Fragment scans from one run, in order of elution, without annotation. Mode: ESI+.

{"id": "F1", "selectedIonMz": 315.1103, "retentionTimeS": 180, "m_z": [85.0260,153.0255,155.9505,166.0659,171.1552,176.1339,180.9258,183.1670,187.0822,197.1422,203.0804,213.1346,216.1034,227.0466,229.0710,233.0583,237.1584,241.1646,242.1405,245.1443,254.1677,255.0654,256.1020,257.2038,259.1314,260.1123,269.1394,271.2124,272.2673,273.1832,279.1549,283.0271,287.2422,296.0557,297.0783,298.1800], "h": [15,12,6,6,7,9,11,7,38,11,7,17,24,7,8,6,10,9,5,12,88,95,21,7,13,9,30,8,15,10,43,84,7,9,100,21]}

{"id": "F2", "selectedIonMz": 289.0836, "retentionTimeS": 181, "m_z": [112.8908,125.0429,131.0681,146.9948,158.9941,177.0137,229.0880,257.1467,271.0433], "h": [58,4,4,29,100,21,4,4,7]}

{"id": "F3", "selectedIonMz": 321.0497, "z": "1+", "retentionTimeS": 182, "m_z": [127.0786,141.0843,165.0997,195.0357,233.1668,247.0822,275.0815,284.8810,289.1602,303.2667], "h": [4,4,6,100,22,4,9,5,10,13]}

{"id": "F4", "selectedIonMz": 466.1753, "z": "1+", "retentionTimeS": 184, "m_z": [337.0238,393.0865,449.1471], "h": [20,100,8]}

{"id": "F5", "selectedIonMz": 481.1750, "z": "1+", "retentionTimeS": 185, "m_z": [151.0155,181.0261,189.0312,245.0938,369.0497,425.1123,481.1750], "h": [3,34,19,52,12,100,23]}

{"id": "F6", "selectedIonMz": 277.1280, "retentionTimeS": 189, "m_z": [135.0850,149.1145,151.1479,157.0406,163.2113,175.1609,181.0896,193.2044,202.2343,203.0454,217.1598,218.2231,219.1394,221.0632,231.1913,233.0495,234.2306,235.1924,241.1719,245.1133,249.2962,259.2010,260.1992], "h": [4,9,5,7,3,4,3,5,12,100,12,10,33,6,23,5,17,4,10,13,17,43,8]}

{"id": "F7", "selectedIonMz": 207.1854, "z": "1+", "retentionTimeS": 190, "m_z": [58.0618,95.1015,119.0625,123.1121,124.9329,132.9916,136.9733,139.0583,145.0861,147.0701,151.0495,161.1700,163.1384,165.1084,166.1444,175.0089,189.2182], "h": [100,5,3,6,4,21,9,3,7,9,17,17,5,97,5,7,94]}

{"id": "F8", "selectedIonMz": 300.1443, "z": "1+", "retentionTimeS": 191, "m_z": [99.0461,114.1138,129.0747,139.1606,164.9177,168.1072,181.8656,198.0254,202.2320,204.8562,212.1868,222.1618,226.2069,228.0520,231.7594,237.0133,239.7541,241.0771,241.9742,252.0990,254.3187,258.2686,258.9633,260.0111,264.2634,264.9538,267.1782,268.0822,271.0779,272.2752,281.3503,282.2284,283.2438,283.9045,287.1147,300.1435], "h": [4,3,1,1,4,2,2,3,1,2,5,2,3,1,1,3,2,11,2,1,4,2,3,2,1,5,1,4,2,6,3,23,28,1,4,100]}

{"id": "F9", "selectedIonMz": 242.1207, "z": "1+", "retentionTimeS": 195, "m_z": [83.0870,86.0843,114.0803,116.1269,125.9744,180.1083,183.1192,199.1201,200.0590,200.8878,209.1194,210.1143,224.2783,225.1569,226.0117], "h": [3,4,4,8,5,23,6,12,24,12,5,16,100,35,4]}

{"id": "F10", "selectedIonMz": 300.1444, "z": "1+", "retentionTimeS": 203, "m_z": [86.0910,115.0573,123.0048,133.0157,168.1856,169.1489,237.1897,239.2035,254.9793,265.1268,268.2082,271.8811,282.1835,283.0876], "h": [100,4,22,3,17,7,8,4,6,4,7,3,19,23]}

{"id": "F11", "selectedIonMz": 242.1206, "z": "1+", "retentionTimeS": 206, "m_z": [99.1250,111.9510,123.0144,140.0359,143.0017,150.0880,166.1099,168.0187,172.9316,181.1963,182.1177,183.1043,186.0134,189.2361,193.1089,200.2405,200.9214,208.9803,210.0177,214.1329,224.1640,225.1724,226.1257], "h": [3,8,25,8,3,14,4,3,7,4,31,10,61,3,8,42,9,3,18,5,86,100,8]}

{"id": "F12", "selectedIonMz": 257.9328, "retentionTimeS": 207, "m_z": [76.0963,96.1254,97.9403,99.0394,109.0254,114.0922,115.0341,118.0670,123.0181,127.9502,135.0583,137.0232,138.0130,140.9761,147.1433,160.0574,162.1681,168.0509,169.0961,171.1346,198.2044,198.9170,201.1397,202.0315,212.0938,214.2448,221.1098,223.2595,225.2300,226.2630,229.1859,230.1871,239.2344,240.1350,241.1791,242.2250], "h": [11,3,4,26,17,6,8,6,3,5,5,16,4,12,11,12,4,9,16,6,23,12,24,4,29,72,6,33,11,34,6,20,31,100,96,3]}

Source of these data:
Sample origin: Homo sapiens
MS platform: LTQ Velos ETD
Method: lipidomics LC-MS/MS positive mode
Material: cerebrospinal fluid
Clinical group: undiagnosed disease patient or family member
Dataset: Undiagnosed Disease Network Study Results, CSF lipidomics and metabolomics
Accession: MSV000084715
